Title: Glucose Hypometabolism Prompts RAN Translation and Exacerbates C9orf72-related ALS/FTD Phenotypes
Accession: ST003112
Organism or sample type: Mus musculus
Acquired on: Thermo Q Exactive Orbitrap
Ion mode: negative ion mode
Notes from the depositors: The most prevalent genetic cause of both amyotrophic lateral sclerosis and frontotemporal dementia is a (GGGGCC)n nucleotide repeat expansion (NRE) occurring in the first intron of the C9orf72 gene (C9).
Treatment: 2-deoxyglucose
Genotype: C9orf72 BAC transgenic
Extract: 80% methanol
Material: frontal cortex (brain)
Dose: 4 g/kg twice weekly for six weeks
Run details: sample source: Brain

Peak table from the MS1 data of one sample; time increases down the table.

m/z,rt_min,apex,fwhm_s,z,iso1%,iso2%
124.004,6.91,8.1e4,13,-,-,-
336.110,6.91,6.8e4,7,-,-,-
325.107,6.91,4.5e4,15,-,-,-
470.189,6.91,3.5e4,7,-,-,-
220.996,6.91,3.5e4,74,-,-,-
235.954,6.91,3.4e4,17,-,-,-
88.012,6.91,3.3e4,16,-,-,-
315.073,6.93,3.5e4,7,-,-,-
235.034,6.93,3.3e4,102,-,-,-
116.072,6.95,3.6e5,103,-,-,-
253.031,6.95,1.3e5,26,-,-,-
127.004,6.95,6.9e4,219,-,-,-
158.910,6.95,6.4e4,9,-,-,-
191.029,6.95,4.2e4,13,-,-,-
296.096,6.95,4.0e4,12,-,-,-
383.046,6.95,4.0e4,16,-,-,-
372.971,6.95,3.2e4,10,-,-,-
128.072,6.95,2.9e4,18,-,-,-
141.023,6.95,2.9e4,20,-,-,-
363.050,6.97,1.4e5,11,1,34,-
194.906,6.97,1.1e5,15,-,-,-
176.093,6.97,8.5e4,11,-,-,-
639.139,6.97,5.7e4,8,-,-,-
175.061,6.97,5.4e4,27,-,-,-
143.046,6.97,4.8e4,18,-,-,-
191.039,6.97,3.1e4,26,-,-,-
256.020,6.97,2.9e4,23,-,-,-
293.121,6.97,2.7e4,27,-,-,-
381.061,6.99,2.5e5,11,1,17,-
294.993,6.99,2.0e5,16,-,-,-
155.046,6.99,1.8e5,20,-,-,-
324.039,6.99,1.6e5,8,1,12,-
105.019,6.99,1.1e5,69,-,-,-
306.029,6.99,1.1e5,8,-,-,-
215.104,6.99,9.0e4,13,-,-,-
229.997,6.99,5.9e4,26,-,-,-
208.934,6.99,5.4e4,12,-,-,-
380.077,6.99,2.9e4,9,-,-,-
237.055,6.99,2.9e4,10,-,-,-
400.093,6.99,2.8e4,7,-,-,-
382.045,6.99,2.7e4,7,-,-,-
306.065,7.01,1.7e5,11,-,-,-
228.009,7.01,8.7e4,30,-,-,-
303.002,7.01,8.0e4,7,-,-,-
125.900,7.01,6.9e4,10,-,-,-
293.997,7.01,5.2e4,11,-,-,-
203.056,7.01,5.1e4,17,-,-,-
151.007,7.01,4.6e4,12,-,-,-
848.200,7.01,3.7e4,10,-,-,-
392.069,7.01,3.0e4,5,-,-,-
229.000,7.01,2.9e4,28,-,-,-
103.004,7.01,2.8e4,28,-,-,-
162.056,7.01,2.8e4,43,-,-,-
219.014,7.01,2.7e4,70,-,-,-
122.025,7.03,2.3e5,68,-,-,-
379.056,7.03,1.2e5,7,-,-,-
457.115,7.03,9.2e4,10,1,25,-
422.200,7.03,4.6e4,6,-,-,-
240.969,7.03,3.9e4,217,-,-,-
219.087,7.03,3.1e4,6,-,-,-
111.979,7.03,3.1e4,7,-,-,-
117.075,7.03,2.8e4,98,-,-,-
803.235,7.05,3.9e5,10,1,40,10
281.099,7.05,1.4e5,10,-,-,-
170.997,7.05,1.2e5,70,-,-,-
467.086,7.05,8.7e4,17,-,-,-
267.097,7.05,7.9e4,12,-,-,-
208.028,7.05,7.3e4,10,-,-,-
633.122,7.05,7.1e4,13,-,-,-
172.061,7.05,4.4e4,46,-,-,-
102.028,7.05,3.0e4,111,-,-,-
124.040,7.07,3.4e5,215,-,-,-
267.085,7.07,2.4e5,14,-,-,-
116.928,7.07,1.8e5,15,-,-,-
266.957,7.07,1.6e5,14,-,-,-
409.146,7.07,1.5e5,13,-,-,-
425.063,7.07,1.3e5,24,-,-,-
112.971,7.07,1.2e5,11,-,-,-
321.099,7.07,9.3e4,8,-,-,-
293.070,7.07,6.9e4,20,-,-,-
689.201,7.07,6.4e4,10,-,-,-
185.012,7.07,6.3e4,10,-,-,-
571.131,7.07,6.0e4,11,-,-,-
481.141,7.07,4.8e4,13,-,-,-
119.039,7.07,4.0e4,52,-,-,-
189.040,7.07,3.3e4,33,-,-,-
74.138,7.07,3.1e4,5,-,-,-
466.089,7.07,3.0e4,12,-,-,-
180.034,7.09,4.0e5,10,1,8,-
437.214,7.09,3.7e5,7,1,19,-
825.217,7.09,2.0e5,12,1,32,-
441.090,7.09,1.6e5,14,-,-,-
281.114,7.09,1.2e5,11,-,-,-
254.080,7.09,1.0e5,12,-,-,-
847.198,7.09,9.7e4,16,-,-,-
493.173,7.09,8.3e4,7,-,-,-
573.109,7.09,7.9e4,19,-,-,-
459.100,7.09,6.5e4,12,-,-,-
231.135,7.09,6.4e4,11,-,-,-
478.161,7.09,5.7e4,19,-,-,-
165.067,7.09,5.6e4,69,-,-,-
400.054,7.09,4.0e4,7,-,-,-
167.002,7.09,3.7e4,15,-,-,-
88.040,7.11,3.5e5,8,-,-,-
543.140,7.11,3.4e5,8,1,20,-
494.170,7.11,3.1e5,8,1,20,-
425.112,7.11,2.0e5,11,-,-,-
365.050,7.11,1.1e5,15,-,-,-
141.019,7.11,1.0e5,6,-,-,-
264.077,7.11,9.1e4,12,-,-,-
542.143,7.11,8.9e4,7,-,-,-
413.179,7.11,8.6e4,5,-,-,-
421.120,7.11,8.1e4,14,-,-,-
173.045,7.11,7.0e4,14,-,-,-
424.116,7.11,6.3e4,7,-,-,-
227.092,7.11,5.2e4,14,-,-,-
173.093,7.11,5.1e4,11,-,-,-
445.200,7.11,4.3e4,5,-,-,-
185.118,7.11,4.2e4,8,-,-,-
146.082,7.13,2.7e5,9,-,-,-
133.050,7.13,1.6e5,8,-,-,-
321.080,7.13,1.4e5,11,-,-,-
125.900,7.13,1.0e5,9,-,-,-
71.014,7.13,9.8e4,18,-,-,-
253.131,7.13,9.0e4,8,-,-,-
124.004,7.13,8.7e4,39,-,-,-
351.056,7.13,8.2e4,14,-,-,-
127.897,7.13,5.0e4,51,-,-,-
150.002,7.13,4.6e4,111,-,-,-
163.015,7.13,3.6e4,8,-,-,-
219.101,7.15,1.1e5,11,-,-,-
531.202,7.15,7.5e4,7,-,-,-
325.032,7.15,4.2e4,7,-,-,-
244.100,7.17,1.6e5,13,-,-,-
267.186,7.17,1.5e5,17,-,-,-
191.057,7.17,1.2e5,12,-,-,-
131.017,7.17,1.2e5,9,-,-,-
243.135,7.17,1.2e5,11,-,-,-
190.717,7.17,9.6e4,11,-,-,-
191.443,7.17,7.0e4,12,-,-,-
121.039,7.17,6.4e4,59,-,-,-
71.009,7.17,5.5e4,13,-,-,-
271.105,7.17,3.9e4,45,-,-,-
289.055,7.19,1.6e5,14,-,-,-
72.022,7.19,9.2e4,11,-,-,-
639.138,7.19,8.0e4,7,-,-,-
214.984,7.19,7.9e4,20,-,-,-
202.072,7.19,4.6e4,76,-,-,-
449.025,7.19,4.5e4,11,-,-,-
177.063,7.21,3.8e5,13,-,-,-
130.051,7.21,2.8e5,30,-,-,-
194.053,7.21,1.6e5,25,-,-,-
501.181,7.21,1.1e5,19,-,-,-
146.025,7.21,9.9e4,47,-,-,-
110.958,7.21,6.6e4,14,-,-,-
185.045,7.21,5.3e4,20,-,-,-
141.029,7.21,4.4e4,18,-,-,-
224.056,7.21,4.3e4,11,-,-,-
243.103,7.21,4.1e4,12,-,-,-
104.035,7.21,4.1e4,47,-,-,-
457.187,7.21,4.1e4,8,-,-,-
92.975,7.21,3.9e4,76,-,-,-
263.122,7.23,1.9e5,14,-,-,-
175.047,7.23,1.5e5,12,-,-,-
144.030,7.23,1.1e5,36,-,-,-
221.030,7.23,8.4e4,14,-,-,-
193.057,7.23,8.2e4,14,-,-,-
261.084,7.23,6.9e4,11,-,-,-
160.007,7.23,6.4e4,22,-,-,-
138.987,7.23,6.1e4,24,-,-,-
304.137,7.23,6.1e4,10,-,-,-
168.031,7.23,5.8e4,24,-,-,-
122.022,7.23,5.0e4,26,-,-,-
155.007,7.23,4.5e4,12,-,-,-
221.025,7.23,3.4e4,53,-,-,-
169.098,7.25,2.0e5,14,-,-,-
191.064,7.25,1.7e5,13,1,22,-
191.095,7.25,1.4e5,11,-,-,-
131.096,7.25,1.1e5,12,-,-,-
431.079,7.25,1.1e5,9,-,-,-
131.019,7.25,1.0e5,8,-,-,-
217.014,7.25,8.7e4,13,-,-,-
100.985,7.25,7.6e4,10,-,-,-
301.163,7.25,7.1e4,12,-,-,-
191.059,7.25,7.0e4,7,-,-,-
220.996,7.25,5.1e4,40,-,-,-
71.041,7.25,4.9e4,11,-,-,-
167.046,7.25,4.7e4,80,-,-,-
173.057,7.25,4.3e4,28,-,-,-
154.062,7.25,3.8e4,18,-,-,-
131.049,7.25,3.7e4,13,-,-,-
191.364,7.25,3.4e4,7,-,-,-
191.011,7.27,2.8e5,13,-,-,-
203.103,7.27,2.3e5,12,-,-,-
201.025,7.27,2.2e5,96,-,-,-
131.063,7.27,1.8e5,14,-,-,-
222.991,7.27,1.8e5,13,-,-,-
201.088,7.27,1.7e5,11,-,-,-
102.056,7.27,1.4e5,165,-,-,-
188.056,7.27,1.0e5,13,-,-,-
181.009,7.27,8.3e4,23,-,-,-
127.004,7.27,7.8e4,9,-,-,-
187.047,7.27,7.6e4,6,-,-,-
119.046,7.27,6.8e4,16,-,-,-
205.065,7.27,6.1e4,8,-,-,-
165.019,7.27,6.0e4,147,-,-,-
185.057,7.27,5.9e4,24,-,-,-
139.007,7.27,5.9e4,25,-,-,-
171.020,7.27,4.9e4,45,-,-,-
193.024,7.27,4.5e4,14,-,-,-
180.066,7.27,4.1e4,13,-,-,-
202.047,7.27,4.0e4,7,-,-,-
369.189,7.27,3.9e4,12,-,-,-
507.065,7.27,3.7e4,14,-,-,-
165.030,7.27,3.6e4,29,-,-,-
260.100,7.27,3.4e4,12,-,-,-
209.057,7.27,3.4e4,10,-,-,-
172.073,7.27,3.2e4,12,-,-,-
239.066,7.27,3.0e4,11,-,-,-
253.019,7.29,2.9e5,12,-,-,-
252.023,7.29,1.1e5,7,-,-,-
429.604,7.29,8.0e4,6,-,-,-
161.009,7.29,7.9e4,41,-,-,-
124.007,7.29,6.4e4,20,-,-,-
225.088,7.29,5.1e4,20,-,-,-
229.014,7.29,4.5e4,16,-,-,-
118.051,7.29,4.4e4,39,-,-,-
129.030,7.29,3.2e4,7,-,-,-
161.036,7.29,3.1e4,43,-,-,-
144.975,7.29,3.0e4,6,-,-,-
198.954,7.29,2.7e4,7,-,-,-
147.066,7.31,9.3e4,12,-,-,-
184.061,7.31,5.7e4,39,-,-,-
231.044,7.31,5.4e4,10,-,-,-
262.115,7.31,4.0e4,7,-,-,-
120.996,7.31,3.8e4,12,-,-,-
130.040,7.31,3.3e4,21,-,-,-
121.031,7.33,1.7e5,47,-,-,-
124.001,7.33,1.1e5,22,-,-,-
125.900,7.33,8.2e4,8,-,-,-
407.175,7.33,4.9e4,8,-,-,-
326.081,7.33,4.5e4,14,-,-,-
191.013,7.33,3.8e4,7,-,-,-
199.988,7.33,3.7e4,13,-,-,-
272.077,7.33,2.9e4,8,-,-,-
85.029,7.35,3.9e5,38,-,-,-
334.078,7.35,3.6e5,10,1,17,-
429.148,7.35,3.3e5,13,1,17,-
175.025,7.35,1.5e5,23,-,-,-
322.137,7.35,1.4e5,7,-,-,-
218.006,7.35,1.3e5,92,-,-,-
543.203,7.35,1.3e5,17,-,-,-
209.067,7.35,1.3e5,23,-,-,-
148.033,7.35,6.2e4,40,-,-,-
293.997,7.35,5.1e4,12,-,-,-
100.040,7.35,4.6e4,10,-,-,-
119.030,7.35,4.5e4,31,-,-,-
331.048,7.35,4.1e4,6,-,-,-
128.030,7.35,3.8e4,11,-,-,-
172.025,7.35,3.8e4,39,-,-,-
157.062,7.35,3.2e4,30,-,-,-
307.084,7.35,2.9e4,6,-,-,-
152.072,7.35,2.9e4,30,-,-,-
145.014,7.37,3.6e5,39,-,-,-
161.068,7.37,1.6e5,13,-,-,-
349.058,7.37,1.3e5,10,-,-,-
348.029,7.37,1.2e5,27,-,-,-
223.020,7.37,9.9e4,32,-,-,-
83.014,7.37,9.9e4,40,-,-,-
351.104,7.37,8.3e4,10,1,23,-
321.063,7.37,6.2e4,8,-,-,-
131.062,7.37,5.7e4,5,-,-,-
304.067,7.37,5.5e4,7,-,-,-
313.004,7.37,5.1e4,11,-,-,-
305.023,7.37,5.0e4,27,-,-,-
728.152,7.37,4.9e4,11,-,-,-
244.130,7.37,4.5e4,7,-,-,-
121.050,7.37,4.3e4,12,-,-,-
158.127,7.37,3.8e4,33,-,-,-
133.014,7.37,3.5e4,39,-,-,-
142.014,7.37,3.2e4,37,-,-,-
196.061,7.37,3.1e4,18,-,-,-
162.041,7.37,2.8e4,12,-,-,-
283.141,7.37,2.7e4,6,-,-,-
103.004,7.37,2.7e4,37,-,-,-
149.045,7.39,2.5e5,24,-,-,-
181.072,7.39,1.2e5,11,-,-,-
169.062,7.39,1.0e5,12,-,-,-
127.004,7.39,8.3e4,37,-,-,-
164.986,7.39,5.1e4,12,-,-,-
361.125,7.39,3.8e4,9,-,-,-
222.086,7.39,3.1e4,11,-,-,-
213.060,7.39,2.8e4,7,-,-,-
145.050,7.41,2.2e5,18,-,-,-
94.980,7.41,1.5e5,31,-,-,-
250.057,7.41,9.0e4,29,-,-,-
125.900,7.41,7.9e4,5,-,-,-
293.122,7.41,5.2e4,17,-,-,-
118.014,7.41,4.6e4,32,-,-,-
109.029,7.41,2.7e4,34,-,-,-
364.052,7.43,2.9e5,21,-,-,-
148.007,7.43,1.7e5,13,-,-,-
224.064,7.43,1.6e5,11,-,-,-
251.041,7.43,7.0e4,27,-,-,-
100.012,7.43,4.8e4,33,-,-,-
165.040,7.43,4.8e4,57,-,-,-
158.910,7.43,4.5e4,49,-,-,-
299.006,7.45,1.5e5,29,-,-,-
382.062,7.45,8.6e4,28,-,-,-
284.268,7.45,3.2e4,36,-,-,-
139.999,7.45,3.2e4,38,-,-,-
190.072,7.47,1.7e5,11,-,-,-
417.146,7.47,1.3e5,14,-,-,-
216.087,7.47,5.5e4,15,-,-,-
173.082,7.47,4.6e4,53,-,-,-
328.093,7.47,3.8e4,9,-,-,-
499.149,7.47,3.3e4,15,-,-,-
192.958,7.47,3.1e4,73,-,-,-
372.971,7.47,3.1e4,25,-,-,-
150.002,7.47,2.9e4,36,-,-,-
226.012,7.49,3.6e5,30,1,9,37
383.047,7.49,3.3e5,25,1,12,-
338.118,7.49,2.4e5,11,-,-,-
253.031,7.49,2.1e5,27,-,-,-
340.034,7.49,1.2e5,12,-,-,-
191.039,7.49,7.7e4,23,-,-,-
449.138,7.49,4.1e4,11,-,-,-
493.132,7.49,3.6e4,14,-,-,-
167.017,7.49,3.3e4,10,-,-,-
357.125,7.49,3.1e4,14,-,-,-
119.031,7.49,2.9e4,21,-,-,-
215.089,7.51,2.1e5,15,-,-,-
84.951,7.51,1.2e5,14,-,-,-
465.133,7.51,6.1e4,12,-,-,-
359.083,7.51,3.9e4,9,-,-,-
381.078,7.51,3.4e4,26,-,-,-
134.865,7.51,3.1e4,26,-,-,-
82.954,7.53,3.4e5,14,-,-,-
358.045,7.53,3.0e5,11,1,11,-
442.147,7.53,1.4e5,9,-,-,-
382.045,7.53,1.3e5,11,-,-,-
256.971,7.53,8.7e4,14,-,-,-
280.103,7.53,3.9e4,9,-,-,-
258.056,7.53,3.6e4,15,-,-,-
255.012,7.53,3.4e4,24,-,-,-
467.149,7.53,3.0e4,12,-,-,-
292.031,7.53,2.9e4,21,-,-,-
126.056,7.53,2.8e4,45,-,-,-
274.981,7.55,4.2e5,11,1,7,32
190.018,7.55,1.8e5,15,-,-,-
283.078,7.55,9.3e4,19,-,-,-
479.211,7.55,8.0e4,12,-,-,-
149.024,7.55,3.5e4,43,-,-,-
159.102,7.55,3.2e4,44,-,-,-
192.023,7.58,1.5e5,58,-,-,-
132.982,7.58,5.4e4,21,-,-,-
457.180,7.58,3.0e4,7,-,-,-
226.985,7.58,2.8e4,20,-,-,-
304.044,7.58,2.7e4,6,-,-,-
302.099,7.60,2.1e5,11,1,11,-
424.173,7.60,9.4e4,9,-,-,-
220.082,7.60,9.3e4,29,-,-,-
313.115,7.60,6.0e4,10,-,-,-
285.085,7.60,5.3e4,10,-,-,-
83.025,7.60,5.2e4,45,-,-,-
381.009,7.60,5.1e4,28,-,-,-
150.019,7.60,3.0e4,40,-,-,-
176.035,7.60,2.7e4,19,-,-,-
355.067,7.62,1.6e5,14,-,-,-
225.098,7.62,1.2e5,10,-,-,-
365.089,7.62,9.8e4,11,-,-,-
256.059,7.62,8.7e4,17,-,-,-
381.031,7.62,7.6e4,20,-,-,-
201.053,7.62,6.4e4,10,-,-,-
137.987,7.62,5.0e4,27,-,-,-
163.040,7.62,4.7e4,36,-,-,-
194.906,7.62,4.5e4,22,-,-,-
206.049,7.62,4.3e4,10,-,-,-
258.075,7.62,4.0e4,12,-,-,-
310.119,7.62,3.4e4,10,-,-,-
372.093,7.62,3.3e4,14,-,-,-
98.967,7.62,3.0e4,33,-,-,-
269.050,7.62,2.9e4,16,-,-,-
223.082,7.64,4.0e5,14,1,8,-
373.077,7.64,3.5e5,12,1,19,-
280.109,7.64,1.2e5,9,-,-,-
163.061,7.64,9.8e4,31,-,-,-
230.047,7.64,7.5e4,9,-,-,-
208.934,7.64,5.0e4,16,-,-,-
314.128,7.64,3.7e4,7,-,-,-
369.134,7.64,3.6e4,15,-,-,-
306.033,7.64,3.4e4,9,-,-,-
172.958,7.66,3.1e5,21,-,-,-
235.953,7.66,4.8e4,11,-,-,-
194.997,7.66,3.9e4,10,-,-,-
193.072,7.66,3.0e4,16,-,-,-
173.957,7.66,3.0e4,14,-,-,-
196.028,7.68,2.8e5,11,-,-,-
209.030,7.68,1.2e5,37,-,-,-
153.031,7.68,7.5e4,35,-,-,-
